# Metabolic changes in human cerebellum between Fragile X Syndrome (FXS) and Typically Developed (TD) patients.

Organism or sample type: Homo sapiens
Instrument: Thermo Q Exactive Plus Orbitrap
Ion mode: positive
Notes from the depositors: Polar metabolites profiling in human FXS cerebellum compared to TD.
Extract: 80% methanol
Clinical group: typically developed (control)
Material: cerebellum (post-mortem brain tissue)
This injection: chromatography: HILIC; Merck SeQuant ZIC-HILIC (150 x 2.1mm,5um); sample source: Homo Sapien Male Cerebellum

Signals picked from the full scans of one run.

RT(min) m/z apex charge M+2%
6.31 273.130 2.1e4 - -
6.34 190.013 2.1e5 - -
6.34 174.039 2.0e5 - -
6.34 148.097 1.5e5 - -
6.34 267.059 4.5e4 - -
6.34 78.956 3.0e4 - -
6.34 140.082 2.7e4 - -
6.36 328.103 2.0e5 1 -
6.36 969.016 3.7e4 - -
6.36 294.206 2.8e4 - -
6.36 120.102 2.6e4 - -
6.36 200.201 2.5e4 - -
6.36 200.165 2.3e4 - -
6.36 133.101 2.3e4 - -
6.36 709.516 2.2e4 - -
6.38 350.085 1.1e5 - -
6.38 198.099 7.9e4 - -
6.38 118.081 6.7e4 - -
6.38 197.005 6.0e4 - -
6.38 141.983 5.8e4 - -
6.38 288.203 4.9e4 - -
6.38 280.150 3.3e4 - -
6.38 348.021 3.1e4 - -
6.38 189.123 2.8e4 - -
6.38 160.181 2.3e4 - -
6.38 115.095 2.1e4 - -
6.41 175.023 1.8e5 - -
6.41 366.058 1.1e5 - -
6.41 631.123 8.8e4 - -
6.41 153.041 8.6e4 - -
6.41 273.048 6.5e4 - -
6.41 156.007 3.4e4 - -
6.41 226.180 2.8e4 - -
6.41 212.127 2.6e4 - -
6.41 214.180 2.5e4 - -
6.41 153.091 2.5e4 - -
6.43 190.997 1.1e5 - -
6.43 445.181 9.2e4 - -
6.43 162.050 8.9e4 - -
6.43 122.077 5.9e4 - -
6.43 257.074 5.7e4 - -
6.43 170.118 3.7e4 - -
6.43 143.118 3.0e4 - -
6.43 353.207 2.9e4 - -
6.43 242.175 2.9e4 - -
6.43 158.045 2.8e4 - -
6.46 260.053 2.2e5 - -
6.46 140.986 1.4e5 - -
6.46 160.108 1.2e5 - -
6.46 212.085 1.1e5 - -
6.46 212.087 1.0e5 - -
6.46 166.072 7.8e4 - -
6.46 126.055 7.5e4 - -
6.46 293.080 5.9e4 - -
6.46 315.062 4.8e4 - -
6.46 114.980 4.0e4 - -
6.46 160.133 3.9e4 - -
6.46 257.057 3.5e4 - -
6.46 113.104 3.3e4 - -
6.46 455.167 2.7e4 - -
6.46 686.200 2.4e4 - -
6.46 198.124 2.4e4 - -
6.46 158.991 2.3e4 - -
6.48 256.059 2.3e5 1 42
6.48 291.085 1.7e5 - -
6.48 313.067 1.2e5 - -
6.48 175.071 6.9e4 - -
6.48 161.096 5.0e4 - -
6.48 270.145 4.4e4 - -
6.48 212.109 3.8e4 - -
6.48 237.164 3.4e4 - -
6.48 156.077 3.0e4 - -
6.48 127.050 2.8e4 - -
6.48 232.059 2.6e4 - -
6.48 223.119 2.3e4 - -
6.51 213.094 8.7e4 - -
6.51 74.095 5.3e4 - -
6.51 266.013 4.1e4 - -
6.51 260.197 3.7e4 - -
6.51 168.123 2.7e4 - -
6.51 124.041 2.1e4 - -
6.53 155.010 6.8e4 - -
6.53 147.047 6.1e4 - -
6.53 217.155 5.8e4 - -
6.53 164.074 4.1e4 - -
6.53 174.113 4.0e4 - -
6.53 227.114 3.8e4 - -
6.53 166.032 3.1e4 - -
6.55 74.099 6.2e4 - -
6.55 180.067 3.5e4 - -
6.55 183.149 3.0e4 - -
6.55 172.112 2.5e4 - -
6.55 195.088 2.4e4 - -
6.55 199.011 2.2e4 - -
6.58 212.106 1.0e5 - -
6.58 74.099 5.8e4 - -
6.58 255.025 3.7e4 - -
6.58 255.195 2.3e4 - -
6.60 310.176 1.5e5 - -
6.60 162.907 4.6e4 - -
6.60 246.108 4.1e4 - -
6.60 153.060 3.3e4 - -
6.60 78.956 2.8e4 - -
6.60 358.160 2.3e4 - -
6.63 194.102 8.9e4 - -
6.63 145.097 4.0e4 - -
6.63 126.103 3.5e4 - -
6.63 89.060 3.5e4 - -
6.63 183.102 2.4e4 - -
6.65 786.162 4.9e4 - -
6.65 130.106 4.7e4 - -
6.65 232.170 4.5e4 - -
6.65 225.196 4.1e4 - -
6.65 79.042 3.5e4 - -
6.67 176.128 1.8e5 - -
6.67 169.017 1.5e5 - -
6.67 99.056 6.2e4 - -
6.70 138.053 1.4e5 - -
6.70 146.092 1.0e5 - -
6.70 112.018 8.2e4 - -
6.70 75.094 6.0e4 - -
6.70 176.009 5.8e4 - -
6.70 215.139 5.5e4 - -
6.70 83.086 5.4e4 - -
6.70 175.131 5.3e4 - -
6.70 158.081 4.7e4 - -
6.70 241.180 4.5e4 - -
6.70 250.057 3.4e4 - -
6.72 203.139 2.4e5 - -
6.72 160.034 2.0e5 - -
6.72 231.134 1.4e5 - -
6.72 287.054 8.4e4 - -
6.72 758.220 6.4e4 - -
6.72 200.013 6.3e4 - -
6.72 120.102 5.4e4 - -
6.72 337.179 4.9e4 - -
6.72 760.219 3.4e4 - -
6.75 154.026 1.4e5 - -
6.75 445.165 1.1e5 - -
6.75 309.035 9.3e4 - -
6.75 130.032 7.0e4 - -
6.75 261.101 5.4e4 - -
6.75 216.123 5.1e4 - -
6.75 230.248 4.7e4 - -
6.75 251.048 4.5e4 - -
6.77 254.043 1.2e5 - -
6.77 98.060 9.2e4 - -
6.77 84.081 8.4e4 - -
6.77 193.095 5.6e4 - -
6.77 256.039 5.5e4 - -
6.77 208.170 5.3e4 - -
6.77 290.184 4.1e4 - -
6.77 109.102 3.8e4 - -
6.77 334.002 3.2e4 - -
6.80 375.046 8.5e4 - -
6.80 211.105 8.5e4 - -
6.80 121.065 7.5e4 - -
6.80 209.069 7.4e4 - -
6.80 353.064 7.1e4 - -
6.80 227.079 6.4e4 - -
6.80 202.108 5.5e4 - -
6.80 113.060 5.3e4 - -
6.80 205.086 5.1e4 - -
6.82 241.155 2.2e5 - -
6.82 226.045 1.9e5 - -
6.82 206.102 1.8e5 - -
6.82 116.081 1.5e5 - -
6.82 172.133 1.5e5 - -
6.82 158.093 1.3e5 - -
6.82 95.050 1.1e5 - -
6.82 233.149 8.9e4 - -
6.82 236.073 7.5e4 - -
6.82 215.158 6.5e4 - -
6.82 314.269 6.0e4 - -
6.82 126.092 5.8e4 - -
6.82 796.540 4.0e4 - -
6.84 242.019 8.9e4 - -
6.84 279.027 5.0e4 - -
6.84 181.014 4.2e4 - -
6.84 98.072 3.8e4 - -
6.84 663.453 3.4e4 - -
6.87 91.055 2.2e5 - -
6.87 320.054 1.1e5 - -
6.87 160.097 1.1e5 - -
6.87 118.065 1.1e5 - -
6.87 255.155 7.0e4 - -
6.87 461.138 5.9e4 - -
6.87 322.049 4.7e4 - -
6.87 223.108 4.5e4 - -
6.87 83.086 4.5e4 - -
6.87 254.653 4.0e4 - -
6.87 146.165 3.9e4 - -
6.87 336.311 2.8e4 - -
6.89 133.061 6.1e4 - -
6.89 262.074 4.7e4 - -
6.89 115.050 4.7e4 - -
6.89 561.474 4.4e4 - -
6.89 196.118 4.1e4 - -
6.89 381.079 3.9e4 - -
6.89 400.305 3.6e4 - -
6.89 208.133 3.3e4 - -
6.89 264.001 2.5e4 - -
6.89 156.102 2.5e4 - -
6.92 212.106 8.2e4 - -
6.92 128.107 4.1e4 - -
6.94 290.160 2.0e5 1 -
6.94 319.113 1.2e5 - -
6.94 224.059 8.8e4 - -
6.94 212.103 6.7e4 - -
6.94 74.099 6.4e4 - -
6.94 122.086 4.9e4 - -
6.94 143.082 4.8e4 - -
6.94 364.171 4.5e4 - -
6.94 122.085 4.1e4 - -
6.94 212.081 3.5e4 - -
6.94 144.065 3.3e4 - -
6.94 175.058 3.2e4 - -
6.96 307.065 4.0e4 - -
6.96 323.039 3.9e4 - -
6.96 146.154 3.7e4 - -
6.96 531.407 3.6e4 - -
6.99 285.083 1.1e5 - -
6.99 153.041 1.0e5 - -
6.99 230.113 4.3e4 - -
6.99 182.104 3.7e4 - -
6.99 304.175 2.8e4 - -
6.99 380.337 2.5e4 - -
7.01 134.081 1.7e5 - -
7.01 330.141 6.6e4 - -
7.01 228.196 5.3e4 - -
7.01 75.094 3.9e4 - -
7.04 161.092 5.5e4 - -
7.04 218.114 4.9e4 - -
7.04 190.144 3.6e4 - -
7.04 353.207 2.4e4 - -
7.06 186.076 7.1e4 - -
7.06 177.087 5.3e4 - -
7.06 279.101 5.0e4 - -
7.06 164.136 3.9e4 - -
7.06 140.107 2.6e4 - -
7.06 140.126 2.1e4 - -
7.09 128.954 1.1e5 - -
7.09 222.962 4.5e4 - -
7.09 194.103 4.1e4 - -
7.09 285.181 3.8e4 - -
7.09 137.946 3.5e4 - -
7.09 230.175 3.5e4 - -
7.09 261.090 3.1e4 - -
7.09 297.242 3.0e4 - -
7.09 155.047 2.9e4 - -
7.09 445.335 2.4e4 - -
7.09 832.238 2.3e4 - -
7.11 101.108 1.3e5 - -
7.11 371.113 7.3e4 - -
7.11 160.901 7.0e4 - -
7.11 201.123 4.7e4 - -
7.11 124.086 4.6e4 - -
7.11 183.149 4.0e4 - -
7.11 106.053 3.1e4 - -
7.11 184.889 2.3e4 - -
7.11 290.269 2.2e4 - -
7.13 144.927 1.6e5 - -
7.13 198.017 1.4e5 - -
7.13 862.467 7.1e4 3 -
7.13 94.066 4.0e4 - -
7.13 239.106 3.8e4 - -
7.13 234.185 3.3e4 - -
7.13 114.055 3.2e4 - -
7.13 200.201 3.1e4 - -
7.13 307.949 2.8e4 - -
7.13 370.233 2.8e4 - -
7.13 119.126 2.7e4 - -
7.16 96.081 2.2e5 - -
7.16 224.128 1.1e5 - -
7.16 183.161 7.0e4 - -
7.16 144.066 4.7e4 - -
7.16 167.107 4.5e4 - -
7.16 334.172 4.5e4 - -
7.16 153.091 4.1e4 - -
7.16 248.124 4.1e4 - -
7.16 180.159 4.0e4 - -
7.16 157.170 3.8e4 - -
7.16 252.144 3.7e4 - -
7.16 207.098 3.6e4 - -
7.16 133.097 3.5e4 - -
7.16 103.087 3.3e4 - -
7.16 201.976 3.2e4 - -
7.16 576.465 3.1e4 - -
7.16 154.912 3.0e4 - -
7.16 84.045 2.8e4 - -
7.16 172.112 2.7e4 - -
7.16 680.480 2.7e4 - -
7.16 190.050 2.6e4 - -
7.16 134.118 2.5e4 - -
7.16 168.123 2.4e4 - -
7.18 217.155 1.8e5 - -
7.18 103.039 9.2e4 - -
7.18 178.123 5.5e4 - -
7.18 155.997 4.5e4 - -
7.18 164.092 4.3e4 - -
7.18 78.956 4.0e4 - -
7.18 117.139 3.8e4 - -
7.18 138.049 3.8e4 - -
7.18 180.102 3.8e4 - -
7.18 174.007 3.5e4 - -
7.18 266.013 3.4e4 - -
7.18 116.073 3.4e4 - -
7.18 178.881 3.3e4 - -
7.18 308.279 3.0e4 - -
7.18 183.102 2.9e4 - -
7.18 139.075 2.7e4 - -
7.18 157.984 2.6e4 - -
7.18 87.056 2.6e4 - -
7.18 302.196 2.0e4 - -
7.21 156.138 4.8e4 - -
7.21 130.123 4.2e4 - -
7.21 186.149 4.1e4 - -
7.21 268.139 4.0e4 - -
7.21 316.212 3.6e4 - -
7.21 244.191 3.6e4 - -
7.21 256.916 3.3e4 - -
7.23 175.108 1.4e5 - -
7.23 240.108 5.6e4 - -
7.23 129.055 4.8e4 - -
7.23 156.007 4.5e4 - -
7.23 398.265 4.4e4 - -
7.23 132.981 4.2e4 - -
7.23 219.027 4.1e4 - -
7.23 101.060 4.0e4 - -
7.23 267.155 4.0e4 - -
7.23 124.041 3.8e4 - -
7.23 112.076 3.6e4 - -
7.23 154.087 3.4e4 - -
7.23 309.041 3.3e4 - -
7.23 186.197 3.2e4 - -
7.23 561.474 3.2e4 - -
7.23 150.991 3.2e4 - -
7.23 124.076 2.6e4 - -
7.23 126.128 1.8e4 - -
7.26 117.960 1.1e5 - -
7.26 144.102 8.4e4 - -
7.26 243.109 5.1e4 - -
7.26 274.187 4.9e4 - -
7.26 176.128 4.5e4 - -
7.26 89.060 3.9e4 - -
7.26 105.045 3.8e4 - -
7.26 140.107 3.7e4 - -
7.26 126.055 2.7e4 - -
7.26 87.045 2.6e4 - -
7.26 622.442 2.5e4 - -
7.28 244.129 2.3e5 - -
7.28 213.123 2.2e5 - -
7.28 129.066 9.1e4 - -
7.28 162.907 6.1e4 - -
7.28 122.077 5.4e4 - -
7.28 158.992 2.9e4 - -
7.28 230.175 2.8e4 - -
7.28 336.311 2.2e4 - -
7.30 168.069 1.3e5 - -
7.30 213.000 6.0e4 - -
7.30 186.160 5.2e4 - -
7.30 242.043 3.9e4 - -
7.30 149.027 2.8e4 - -
7.30 141.102 2.5e4 - -
7.30 277.096 2.0e4 - -
7.33 134.081 5.9e4 - -
7.33 156.102 3.3e4 - -
7.33 228.974 3.1e4 - -
7.33 221.074 3.1e4 - -
7.33 419.097 3.0e4 - -
7.33 178.108 2.8e4 - -
7.33 219.175 2.3e4 - -
7.33 132.150 2.0e4 - -
7.35 122.086 5.0e4 - -
7.35 170.118 3.2e4 - -
7.35 127.123 2.5e4 - -
7.38 247.129 4.6e4 - -
7.38 279.119 3.4e4 - -
7.38 180.087 3.1e4 - -
7.38 162.983 2.8e4 - -
7.38 207.098 2.5e4 - -
7.40 260.000 8.1e4 - -
7.43 269.040 1.9e5 - -
7.43 218.973 7.5e4 - -
7.43 285.014 5.7e4 - -
7.43 173.021 3.9e4 - -
7.43 160.061 3.7e4 - -
7.43 152.107 2.8e4 - -
7.43 209.154 2.0e4 - -
7.43 180.138 2.0e4 - -
7.45 203.103 1.7e5 - -
7.45 292.116 1.2e5 - -
7.45 98.985 6.5e4 - -
7.45 291.022 5.6e4 - -
7.45 220.969 3.8e4 - -
7.45 306.996 3.6e4 - -
7.45 230.248 3.2e4 - -
7.45 200.165 3.1e4 - -
7.45 150.027 2.8e4 - -
7.45 290.269 2.8e4 - -
